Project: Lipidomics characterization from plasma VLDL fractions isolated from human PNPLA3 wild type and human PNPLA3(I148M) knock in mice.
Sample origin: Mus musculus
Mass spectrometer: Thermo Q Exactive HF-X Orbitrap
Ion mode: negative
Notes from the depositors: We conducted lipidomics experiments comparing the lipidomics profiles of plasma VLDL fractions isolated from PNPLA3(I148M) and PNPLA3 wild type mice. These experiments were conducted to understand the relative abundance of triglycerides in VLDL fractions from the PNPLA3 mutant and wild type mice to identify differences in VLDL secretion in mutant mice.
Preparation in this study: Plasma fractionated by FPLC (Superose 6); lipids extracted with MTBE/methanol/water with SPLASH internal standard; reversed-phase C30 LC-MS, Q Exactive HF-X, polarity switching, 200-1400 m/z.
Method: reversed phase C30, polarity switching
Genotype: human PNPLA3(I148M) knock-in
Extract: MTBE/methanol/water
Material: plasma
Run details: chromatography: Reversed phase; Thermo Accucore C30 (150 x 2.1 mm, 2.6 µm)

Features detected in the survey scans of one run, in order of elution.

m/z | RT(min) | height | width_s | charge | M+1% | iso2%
224.919 | 25.17 | 1.8e5 | 10 | - | - | -
807.780 | 25.17 | 1.3e5 | 8 | - | - | -
835.812 | 25.17 | 1.2e5 | 10 | - | - | -
625.578 | 25.17 | 1.1e5 | 10 | - | - | -
399.960 | 25.17 | 1.1e5 | 25 | - | - | -
358.087 | 25.17 | 9.8e4 | 13 | - | - | -
500.907 | 25.17 | 9.1e4 | 7 | - | - | -
838.949 | 25.19 | 1.3e5 | 11 | - | - | -
426.985 | 25.19 | 1.2e5 | 8 | - | - | -
586.904 | 25.19 | 9.5e4 | 6 | - | - | -
262.990 | 25.19 | 9.5e4 | 17 | - | - | -
346.872 | 25.19 | 8.3e4 | 6 | - | - | -
248.730 | 25.20 | 9.7e4 | 18 | - | - | -
506.872 | 25.20 | 8.1e4 | 17 | - | - | -
758.942 | 25.20 | 7.8e4 | 15 | - | - | -
584.841 | 25.20 | 7.0e4 | 5 | - | - | -
585.535 | 25.22 | 1.0e5 | 12 | - | - | -
529.472 | 25.22 | 8.6e4 | 3 | - | - | -
276.104 | 25.22 | 8.6e4 | 7 | - | - | -
565.557 | 25.23 | 9.6e4 | 9 | - | - | -
239.129 | 25.23 | 7.8e4 | 4 | - | - | -
458.895 | 25.23 | 7.4e4 | 8 | - | - | -
341.108 | 25.25 | 1.0e5 | 18 | - | - | -
572.888 | 25.25 | 9.6e4 | 5 | - | - | -
467.948 | 25.25 | 9.4e4 | 15 | - | - | -
292.090 | 25.25 | 8.7e4 | 4 | - | - | -
400.109 | 25.25 | 6.9e4 | 5 | - | - | -
653.609 | 25.25 | 6.4e4 | 3 | - | - | -
472.936 | 25.26 | 1.3e5 | 8 | - | - | -
514.455 | 25.26 | 1.1e5 | 8 | - | - | -
428.102 | 25.27 | 1.3e5 | 22 | - | - | -
314.109 | 25.29 | 1.2e5 | 9 | - | - | -
365.135 | 25.29 | 8.5e4 | 13 | - | - | -
303.132 | 25.29 | 8.4e4 | 5 | - | - | -
399.150 | 25.29 | 7.9e4 | 10 | - | - | -
355.125 | 25.29 | 7.6e4 | 8 | - | - | -
224.923 | 25.30 | 1.4e5 | 23 | - | - | -
219.110 | 25.30 | 1.0e5 | 9 | - | - | -
278.111 | 25.32 | 1.7e5 | 6 | - | - | -
200.919 | 25.32 | 1.3e5 | 15 | - | - | -
510.882 | 25.32 | 1.0e5 | 25 | - | - | -
313.114 | 25.32 | 9.3e4 | 7 | - | - | -
606.849 | 25.32 | 7.2e4 | 5 | - | - | -
370.135 | 25.32 | 5.3e4 | 6 | - | - | -
253.089 | 25.33 | 2.0e5 | 9 | - | - | -
356.119 | 25.33 | 1.7e5 | 6 | - | - | -
390.871 | 25.33 | 1.6e5 | 11 | - | - | -
514.894 | 25.33 | 1.5e5 | 7 | - | - | -
317.966 | 25.33 | 1.4e5 | 13 | - | - | -
507.876 | 25.33 | 1.3e5 | 10 | - | - | -
792.861 | 25.33 | 1.3e5 | 4 | - | - | -
229.131 | 25.33 | 1.2e5 | 7 | - | - | -
304.127 | 25.33 | 1.1e5 | 15 | - | - | -
441.172 | 25.33 | 1.1e5 | 10 | - | - | -
246.121 | 25.33 | 1.1e5 | 13 | - | - | -
202.918 | 25.33 | 1.1e5 | 15 | - | - | -
413.141 | 25.33 | 9.2e4 | 7 | - | - | -
345.103 | 25.33 | 8.3e4 | 11 | - | - | -
328.904 | 25.35 | 1.9e5 | 9 | - | - | -
311.098 | 25.35 | 1.8e5 | 6 | - | - | -
295.016 | 25.35 | 1.7e5 | 5 | - | - | -
435.894 | 25.35 | 1.7e5 | 6 | - | - | -
229.916 | 25.35 | 1.7e5 | 9 | - | - | -
258.121 | 25.35 | 1.7e5 | 9 | - | - | -
446.906 | 25.35 | 1.6e5 | 11 | - | - | -
344.119 | 25.35 | 1.5e5 | 9 | - | - | -
333.154 | 25.35 | 1.4e5 | 8 | - | - | -
345.153 | 25.35 | 1.3e5 | 4 | - | - | -
276.132 | 25.35 | 1.3e5 | 7 | - | - | -
385.939 | 25.35 | 1.2e5 | 16 | - | - | -
536.885 | 25.35 | 1.2e5 | 6 | - | - | -
300.132 | 25.35 | 1.0e5 | 9 | - | - | -
566.904 | 25.35 | 1.0e5 | 10 | - | - | -
384.114 | 25.35 | 1.0e5 | 8 | - | - | -
368.169 | 25.35 | 9.8e4 | 8 | - | - | -
425.141 | 25.35 | 9.8e4 | 8 | - | - | -
343.995 | 25.35 | 9.1e4 | 7 | - | - | -
245.126 | 25.35 | 9.0e4 | 8 | - | - | -
262.117 | 25.35 | 8.8e4 | 7 | - | - | -
430.992 | 25.35 | 8.8e4 | 4 | - | - | -
371.169 | 25.36 | 1.9e5 | 8 | - | - | -
411.162 | 25.36 | 1.9e5 | 9 | - | - | -
341.158 | 25.36 | 1.8e5 | 7 | - | - | -
315.143 | 25.36 | 1.7e5 | 7 | - | - | -
400.910 | 25.36 | 1.6e5 | 4 | - | - | -
347.169 | 25.36 | 1.5e5 | 7 | - | - | -
325.164 | 25.36 | 1.5e5 | 6 | - | - | -
373.185 | 25.36 | 1.4e5 | 5 | - | - | -
266.910 | 25.36 | 1.4e5 | 11 | - | - | -
498.916 | 25.36 | 1.3e5 | 6 | - | - | -
318.142 | 25.36 | 1.3e5 | 5 | - | - | -
468.897 | 25.36 | 1.2e5 | 7 | - | - | -
416.191 | 25.36 | 1.1e5 | 6 | - | - | -
441.136 | 25.36 | 1.1e5 | 9 | - | - | -
287.148 | 25.36 | 1.1e5 | 11 | - | - | -
582.881 | 25.36 | 1.0e5 | 9 | - | - | -
402.885 | 25.36 | 1.0e5 | 5 | - | - | -
327.179 | 25.36 | 1.0e5 | 5 | - | - | -
414.175 | 25.36 | 1.0e5 | 5 | - | - | -
412.853 | 25.36 | 9.2e4 | 4 | - | - | -
